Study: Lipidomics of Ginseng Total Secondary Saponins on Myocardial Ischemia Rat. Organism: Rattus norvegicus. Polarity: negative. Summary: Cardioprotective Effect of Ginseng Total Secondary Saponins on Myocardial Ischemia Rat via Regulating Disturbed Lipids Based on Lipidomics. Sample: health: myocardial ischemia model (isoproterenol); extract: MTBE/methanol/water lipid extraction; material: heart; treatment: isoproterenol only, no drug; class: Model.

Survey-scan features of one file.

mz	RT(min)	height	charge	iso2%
836.588	3.40	2.9e4	1	13
1056.739	6.59	3.5e4	1	19
943.655	6.61	5.1e4	1	12
661.276	6.63	8.4e4	1	5
601.255	6.77	2.8e5	1	-
623.237	6.77	6.7e4	1	5
1088.746	6.77	1.9e4	1	18
691.225	6.77	1.7e4	1	-
975.660	6.79	2.9e4	1	13
586.316	6.92	2.0e4	1	-
498.263	6.99	3.3e4	1	-
595.289	7.03	1.8e5	1	5
663.276	7.03	4.2e4	1	-
987.680	7.05	4.0e4	1	13
643.289	7.05	3.7e4	1	-
1100.766	7.05	3.0e4	1	-
619.288	7.08	8.7e5	1	4
687.276	7.08	8.8e4	1	7
538.316	7.08	4.9e4	1	-
755.264	7.08	2.0e4	1	-
568.269	7.14	1.1e5	1	4
520.269	7.14	2.7e4	1	-
826.559	7.16	2.0e4	1	26
853.578	7.18	3.4e4	1	13
740.493	7.18	3.2e4	1	10
566.251	7.18	1.8e4	1	-
713.474	7.18	1.6e4	1	-
544.269	7.19	9.9e4	1	3
595.290	7.21	1.0e5	1	4
663.276	7.23	1.8e4	1	-
538.316	7.29	6.0e4	1	3
989.675	7.32	4.1e4	1	15
1102.760	7.34	3.7e4	1	23
555.273	7.34	2.8e4	1	-
575.261	7.34	2.5e4	1	-
507.273	7.36	8.4e4	1	-
571.289	7.38	1.6e4	1	-
531.273	7.38	1.5e4	-	-
830.501	7.39	1.9e4	1	-
570.283	7.39	1.9e4	-	-
564.321	7.39	1.6e4	-	-
612.329	7.41	7.9e5	1	5
632.317	7.41	1.4e5	1	5
680.317	7.41	6.4e4	1	-
700.305	7.41	1.6e4	1	-
723.502	7.43	2.3e4	1	-
564.329	7.45	1.8e6	1	3
1083.662	7.45	1.8e5	1	20
1151.651	7.45	2.4e4	1	-
504.309	7.45	2.3e4	1	-
836.586	7.45	1.7e4	1	8
1155.663	7.46	3.1e4	1	-
565.324	7.46	1.5e4	-	-
588.329	7.48	2.5e6	1	4
1131.662	7.48	1.7e5	1	23
1107.662	7.48	1.6e5	1	20
656.317	7.48	5.5e4	1	-
1091.610	7.48	1.8e4	1	-
528.309	7.50	4.0e4	1	-
524.268	7.50	3.7e4	1	-
1135.597	7.50	2.4e4	-	-
1067.609	7.51	3.2e5	1	21
592.264	7.51	5.7e4	1	-
524.277	7.53	1.9e6	1	3
1049.562	7.53	2.9e5	1	24
476.278	7.53	5.9e4	1	-
1025.561	7.56	2.7e5	1	-
977.563	7.56	1.0e5	1	16
507.272	7.56	5.9e4	1	-
1047.543	7.56	1.8e4	-	-
500.277	7.58	1.4e6	1	2
501.273	7.58	1.7e4	-	-
1001.561	7.59	9.1e5	1	17
1023.543	7.59	4.9e4	1	32
500.781	7.59	3.2e4	-	-
1019.609	7.63	1.4e5	1	18
571.288	7.63	3.1e4	-	-
500.260	7.63	2.0e4	-	-
564.330	7.64	6.0e5	1	3
1083.662	7.64	3.0e4	1	-
588.329	7.66	6.8e5	1	4
1043.609	7.66	2.1e5	1	19
1107.662	7.66	5.2e4	1	18
632.317	7.66	2.8e4	1	-
528.309	7.66	2.6e4	-	-
524.268	7.66	2.5e4	-	-
1131.662	7.66	1.8e4	-	-
1049.562	7.67	1.1e5	1	21
592.264	7.67	4.9e4	1	-
656.317	7.67	2.3e4	1	-
597.303	7.69	5.5e4	1	-
614.345	7.71	9.2e4	1	-
582.283	7.71	3.3e4	1	-
500.277	7.72	1.5e6	1	3
1069.620	7.72	2.5e4	1	-
953.563	7.72	2.3e4	1	-
544.265	7.72	2.0e4	-	-
1001.561	7.74	5.1e5	1	16
977.562	7.74	1.9e5	1	16
476.278	7.74	1.3e5	1	-
1023.543	7.74	4.0e4	1	-
999.544	7.74	2.3e4	1	-
500.781	7.74	1.7e4	-	-
568.265	7.77	9.6e4	1	-
558.283	7.77	8.3e4	1	-
495.251	7.77	6.7e4	-	-
996.535	7.77	3.6e4	1	-
501.273	7.77	1.6e4	-	-
526.293	7.79	6.4e5	1	4
1027.577	7.79	1.5e5	1	17
522.283	7.79	6.2e4	1	-
1022.551	7.79	1.7e4	-	-
995.609	7.80	8.5e4	1	19
1053.594	7.80	4.3e4	1	-
1021.625	7.82	6.7e4	1	19
826.469	7.82	1.9e4	1	-
990.583	7.82	1.9e4	-	-
540.329	7.84	9.3e5	1	-
1035.661	7.84	4.1e4	1	22
820.516	7.84	3.5e4	1	-
998.552	7.84	2.0e4	-	-
974.553	7.84	1.9e4	1	-
647.319	7.84	1.6e4	1	-
471.251	7.85	1.0e5	1	3
447.251	7.85	9.8e4	1	-
942.583	7.85	4.8e4	1	12
919.510	7.85	4.6e4	1	15
966.583	7.85	4.4e4	1	16
943.510	7.85	2.7e4	1	-
895.510	7.85	2.7e4	1	19
948.536	7.85	2.6e4	1	-
972.536	7.85	2.3e4	1	-
1003.687	7.85	1.9e4	1	-
773.442	7.85	1.6e4	1	-
590.345	7.87	8.3e4	1	6
597.303	7.87	6.5e4	1	-
614.345	7.87	5.1e4	-	-
483.272	7.89	5.8e4	1	-
539.238	7.89	2.1e4	1	-
452.278	7.91	3.7e4	1	-
515.239	7.91	2.0e4	1	-
520.265	7.91	1.5e4	-	-
526.293	7.93	4.2e5	1	3
979.579	7.93	1.5e4	1	-
594.280	7.94	5.9e4	1	4
502.294	7.94	4.0e4	1	-
1053.595	7.94	2.8e4	1	18
509.288	7.96	6.0e4	1	-
572.298	7.96	5.9e4	1	-
853.576	7.96	2.9e4	1	13
1021.626	7.98	5.0e4	1	16
642.340	7.98	1.7e4	1	-
615.349	8.00	1.6e4	-	-
540.329	8.03	2.6e6	1	3
1035.662	8.03	3.3e5	1	16
608.317	8.03	1.5e5	1	4
1103.651	8.03	4.9e4	1	15
676.304	8.03	2.2e4	1	-
723.502	8.03	2.2e4	1	-
480.309	8.03	1.8e4	1	-
1061.677	8.07	1.1e5	1	18
566.345	8.10	1.4e6	1	3
947.610	8.10	1.2e5	1	15
1047.641	8.10	4.3e4	1	23
594.280	8.10	2.2e4	-	-
979.578	8.12	5.3e4	1	15
572.298	8.12	2.3e4	-	-
452.278	8.14	3.4e5	1	-
973.625	8.14	2.1e5	1	15
905.563	8.14	1.4e5	1	13
927.545	8.14	2.1e4	1	-
1087.694	8.15	6.2e4	1	18
1041.612	8.15	3.0e4	1	15
520.265	8.15	2.7e4	1	-
506.325	8.15	1.7e4	-	-
509.288	8.17	4.0e4	1	-
931.578	8.20	2.4e4	1	-
546.281	8.24	3.0e4	1	-
552.309	8.24	2.2e4	1	-
957.593	8.24	2.1e4	1	-
1005.594	8.24	1.6e4	1	19
902.551	8.26	6.0e4	1	13
491.239	8.26	3.7e4	1	-
950.551	8.26	2.4e4	1	-
876.536	8.26	1.8e4	1	-
924.534	8.26	1.8e4	1	-
847.509	8.28	8.9e4	1	10
423.251	8.28	8.7e4	1	-
994.614	8.28	2.3e4	1	-
869.492	8.28	1.7e4	1	-
616.360	8.29	1.6e5	1	4
944.598	8.29	9.9e4	1	16
684.348	8.29	1.7e4	1	-
423.246	8.29	1.5e4	1	-
634.332	8.33	8.0e4	1	5
1087.694	8.33	4.2e4	1	17
506.325	8.33	1.8e4	1	-
566.345	8.35	1.1e6	-	-
999.641	8.35	4.4e4	1	20
952.567	8.35	2.8e4	1	15
1049.656	8.36	8.5e4	1	20
1057.624	8.38	1.0e5	1	22
528.308	8.40	1.0e6	1	3
1007.609	8.40	1.7e5	1	17
868.516	8.40	2.9e4	1	16
526.351	8.42	4.8e4	1	11
592.361	8.42	4.0e4	1	-
818.500	8.42	3.0e4	1	-
1029.591	8.42	2.7e4	1	9
1017.703	8.42	1.6e4	1	-
1130.788	8.42	1.6e4	1	-
957.594	8.43	1.3e5	1	15
478.293	8.45	3.1e5	1	1
546.281	8.45	1.0e5	1	-
979.576	8.45	2.5e4	1	-
616.361	8.47	5.3e4	1	-
504.309	8.50	1.9e4	-	-
596.296	8.54	8.6e4	1	4
1057.625	8.54	5.8e4	1	21
978.584	8.54	4.9e4	1	19
1000.566	8.54	1.6e4	1	-
449.267	8.56	7.0e4	1	-
899.541	8.56	1.8e4	1	-
554.346	8.58	6.2e4	1	-
592.361	8.59	3.2e4	1	-
599.319	8.61	5.4e5	1	4
853.576	8.61	4.5e4	1	14
741.496	8.61	1.8e4	-	-
667.307	8.63	5.7e4	1	5
466.294	8.65	2.4e4	1	-
499.283	8.65	2.3e4	1	-
534.281	8.67	1.7e4	1	-
552.367	8.69	4.3e4	1	-
826.557	8.69	2.3e4	-	-
740.492	8.70	4.6e4	-	-
713.473	8.70	2.5e4	1	34
524.300	8.72	1.3e5	1	4
546.282	8.74	3.1e4	1	-
554.326	8.81	3.1e4	1	-
511.304	8.96	6.8e4	1	-
548.297	8.98	3.6e4	1	-
961.627	9.00	3.6e4	1	19
616.284	9.00	1.6e4	1	-
530.325	9.03	2.1e4	1	-
568.339	9.07	5.2e4	1	-
704.336	9.07	3.3e4	1	-
636.348	9.09	2.1e5	1	5
739.531	9.09	4.0e4	1	9
558.333	9.09	1.7e4	1	34
568.361	9.10	3.7e6	1	3
1091.725	9.10	3.1e5	1	19
1159.714	9.10	3.5e4	1	16
714.535	9.10	2.8e4	1	-
723.502	9.10	2.2e4	-	-
585.351	9.10	1.7e4	1	-
715.531	9.12	1.1e5	1	11
508.341	9.12	5.5e4	1	-
1003.671	9.15	3.9e5	1	15
1071.659	9.15	4.1e4	1	18
481.312	9.17	2.3e5	1	-
961.622	9.20	1.0e6	1	14
983.605	9.20	1.1e5	1	15
480.812	9.20	4.3e4	1	-
918.583	9.20	2.0e4	1	-
480.308	9.22	1.1e6	-	-
548.296	9.22	1.3e5	1	-
853.576	9.24	3.8e4	1	-
932.597	9.27	3.7e5	1	15
974.644	9.27	2.0e4	1	-
903.571	9.28	2.7e5	1	15
954.579	9.28	5.1e4	1	18
451.282	9.30	5.3e5	1	1
925.553	9.30	3.7e4	1	10
594.376	9.30	3.0e4	1	-
538.314	9.30	2.1e4	1	-
519.270	9.32	1.1e5	1	-
587.257	9.32	1.7e4	-	-
452.286	9.35	3.9e4	-	-
556.340	9.37	2.6e4	1	-
826.558	9.37	2.2e4	1	31
741.495	9.37	1.5e4	1	-
506.325	9.39	4.7e4	1	-
667.533	9.55	7.5e4	1	8
666.537	9.55	1.9e4	-	-
582.378	9.59	3.3e4	1	-
494.326	9.68	5.0e4	1	-
719.564	9.79	9.8e4	1	11
718.568	9.79	2.6e4	1	-
596.394	10.03	2.3e4	1	-
508.342	10.12	1.7e4	1	-
465.305	10.23	2.2e4	1	-
758.403	10.30	3.6e4	1	-
712.397	10.30	2.5e4	1	-
776.413	10.36	2.6e4	1	-
837.591	10.41	1.9e4	1	-
723.594	10.43	1.1e6	1	8
722.598	10.43	2.1e5	-	-
853.577	10.43	7.9e4	1	11
740.493	10.43	7.4e4	1	7
826.559	10.43	6.3e4	1	32
713.474	10.43	5.1e4	1	31
791.583	10.43	1.6e4	-	-
760.418	10.48	2.6e5	1	11
714.413	10.48	1.1e5	1	10
750.389	10.50	1.1e5	1	31
777.408	10.50	5.8e4	1	12
828.407	10.50	3.4e4	1	-
799.430	10.50	3.1e4	1	13
734.394	10.57	1.8e5	1	32
761.412	10.57	6.7e4	1	-
783.434	10.57	3.7e4	1	11
980.675	10.57	2.1e4	1	-
1006.691	10.57	2.0e4	-	-
744.421	10.59	5.8e6	1	10
698.417	10.59	1.5e6	1	9
508.282	10.59	3.1e4	1	-
745.455	10.59	1.8e4	1	-
812.411	10.62	1.9e4	-	-
740.492	10.73	1.3e5	1	7
853.577	10.73	1.2e5	1	9
723.502	10.73	1.1e5	1	9
826.559	10.73	8.9e4	1	29
713.474	10.73	8.8e4	1	29
836.587	10.73	5.7e4	1	12
966.662	10.73	2.2e4	1	-
939.642	10.73	1.8e4	1	21
1013.477	10.81	1.8e4	1	15
923.505	10.82	5.3e5	1	12
945.488	10.82	6.1e4	1	10
461.753	10.82	2.3e4	2	-
419.296	11.12	4.2e4	1	-
925.525	11.15	2.9e4	1	17
861.469	11.15	1.8e4	1	12
723.502	11.21	1.1e5	1	6
836.587	11.21	5.2e4	1	10
878.481	11.21	3.5e4	-	-
740.492	11.23	1.3e5	1	8
853.576	11.23	1.0e5	1	11
713.473	11.23	9.7e4	1	31
826.558	11.23	9.3e4	1	30
939.642	11.23	2.1e4	1	30
911.485	11.23	1.6e4	1	-
945.487	11.24	5.9e4	1	9
862.486	11.24	3.9e4	-	-
714.412	11.24	2.2e4	1	-
966.661	11.24	1.8e4	1	13
837.469	11.26	2.7e4	1	16
923.504	11.28	5.7e5	1	11
879.476	11.28	5.1e4	1	15
461.752	11.28	2.2e4	2	-
863.447	11.33	1.8e4	-	-
865.507	11.35	4.9e4	1	25
863.482	11.39	3.0e6	1	10
431.742	11.39	9.3e4	2	-
431.747	11.39	2.4e4	2	-
887.470	11.40	1.6e4	1	36
953.454	11.42	3.3e4	1	17
841.503	11.46	6.0e4	1	-
867.519	11.48	1.7e4	1	-
817.502	11.51	8.4e4	1	14
849.468	11.55	6.4e4	1	13
889.500	11.55	3.6e4	1	15
639.411	11.57	4.6e4	1	-
564.344	11.57	2.9e4	1	-
925.523	11.60	4.2e4	1	13
867.518	11.62	2.8e4	1	15
740.493	11.68	1.4e5	-	-
853.576	11.68	1.2e5	1	10
713.474	11.68	1.0e5	1	34
826.557	11.70	1.1e5	1	29
941.701	11.70	4.4e4	-	-
939.641	11.70	3.4e4	1	23
574.361	11.70	3.3e4	-	-
940.705	11.70	3.0e4	-	-
771.509	11.70	2.3e4	1	-
966.662	11.70	2.2e4	1	-
915.705	11.70	2.0e4	-	-
738.508	11.70	1.7e4	1	-
723.503	11.70	1.6e4	1	-
817.502	11.71	3.6e4	1	-
836.586	11.71	2.3e4	1	14
869.533	11.73	2.3e5	1	14
843.517	11.73	8.7e4	1	12
793.503	11.73	7.8e4	1	8
922.560	11.73	3.0e4	1	-
937.521	11.73	1.6e4	1	-
885.466	11.75	2.0e5	1	-
857.518	11.75	1.7e5	1	13
839.484	11.75	4.3e4	1	15
784.493	11.75	2.7e4	1	-
863.483	11.76	2.0e6	1	-
865.499	11.76	9.3e5	1	12
819.517	11.76	5.1e5	1	12
887.483	11.76	9.5e4	1	-
795.519	11.76	6.9e4	1	10
891.516	11.76	3.5e4	1	12
432.750	11.76	3.4e4	2	-
432.243	11.76	3.2e4	1	-
601.254	11.76	3.1e4	1	-
764.524	11.76	3.0e4	1	-
